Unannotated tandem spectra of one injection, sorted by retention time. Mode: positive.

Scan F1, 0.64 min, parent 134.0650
mass/charge	I
51.022	24
65.022	24
65.043	43
67.032	57
77.042	999
78.044	80
79.056	114
80.050	87
89.042	25
91.045	24
92.028	237
93.031	24
94.043	26
104.054	30
106.070	60
109.054	21
119.039	710
134.065	46

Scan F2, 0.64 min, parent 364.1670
mass/charge	I
81.037	72
88.025	571
91.059	166
93.072	58
95.054	93
95.088	75
116.056	597
117.058	55
119.087	81
137.101	120
147.084	43
150.044	220
165.098	50
168.142	73
332.142	999
333.146	154
334.138	65
364.169	43

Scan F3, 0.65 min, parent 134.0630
mass/charge	I
65.017	41
65.042	23
77.016	29
77.042	706
78.046	51
80.053	66
92.027	427
93.031	21
94.043	123
106.071	21
109.053	29
119.039	999
120.042	61
134.063	42

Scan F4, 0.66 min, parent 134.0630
mass/charge	I
65.016	45
67.032	30
77.014	21
77.042	509
78.044	73
79.057	41
80.053	32
92.028	409
94.043	64
106.069	41
109.056	24
119.039	999
120.039	39
134.064	40

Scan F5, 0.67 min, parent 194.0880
mass/charge	I
77.043	219
79.057	254
80.054	140
91.058	999
94.068	171
95.074	70
96.084	103
106.070	166
108.049	45
122.059	59
123.071	229
124.079	546
134.065	939
135.067	190
138.059	71
152.076	105
165.074	72
182.098	58

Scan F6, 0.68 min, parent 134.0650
mass/charge	I
65.016	28
65.042	45
67.031	35
77.015	20
77.042	618
78.042	73
78.053	28
79.053	42
80.053	72
82.043	20
92.027	362
94.043	69
106.068	38
119.039	999
120.037	36

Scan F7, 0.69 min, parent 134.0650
mass/charge	I
65.013	24
77.018	25
77.041	377
78.046	40
80.053	44
92.028	361
94.044	59
109.055	21
119.039	999
120.042	64
134.061	37

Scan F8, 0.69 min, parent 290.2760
mass/charge	I
74.063	34
88.079	999
89.082	57
91.059	22
118.090	126
242.253	843
243.255	114
272.262	23
290.276	25

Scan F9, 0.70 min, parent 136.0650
mass/charge	I
67.031	25
92.028	381
93.027	25
94.043	79
109.054	29
119.039	999
120.042	44
136.066	141

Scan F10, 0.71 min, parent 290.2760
mass/charge	I
74.066	28
88.079	999
89.083	41
98.980	28
118.090	103
136.069	40
208.113	31
242.254	783
243.258	89
272.263	25

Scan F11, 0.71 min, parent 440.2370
mass/charge	I
79.056	156
88.025	351
91.057	523
93.074	237
105.073	325
107.089	239
109.068	810
116.057	481
119.088	165
129.075	158
131.089	206
135.084	999
145.105	176
151.116	229
161.100	163
217.166	170
291.200	169
399.179	424

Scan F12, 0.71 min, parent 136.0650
mass/charge	I
65.016	27
67.033	29
92.028	355
94.043	76
109.055	20
119.039	999
120.041	61
136.066	171

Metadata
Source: Gaeumannomyces graminis
MS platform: Xevo G2 Q-Tof
Preparation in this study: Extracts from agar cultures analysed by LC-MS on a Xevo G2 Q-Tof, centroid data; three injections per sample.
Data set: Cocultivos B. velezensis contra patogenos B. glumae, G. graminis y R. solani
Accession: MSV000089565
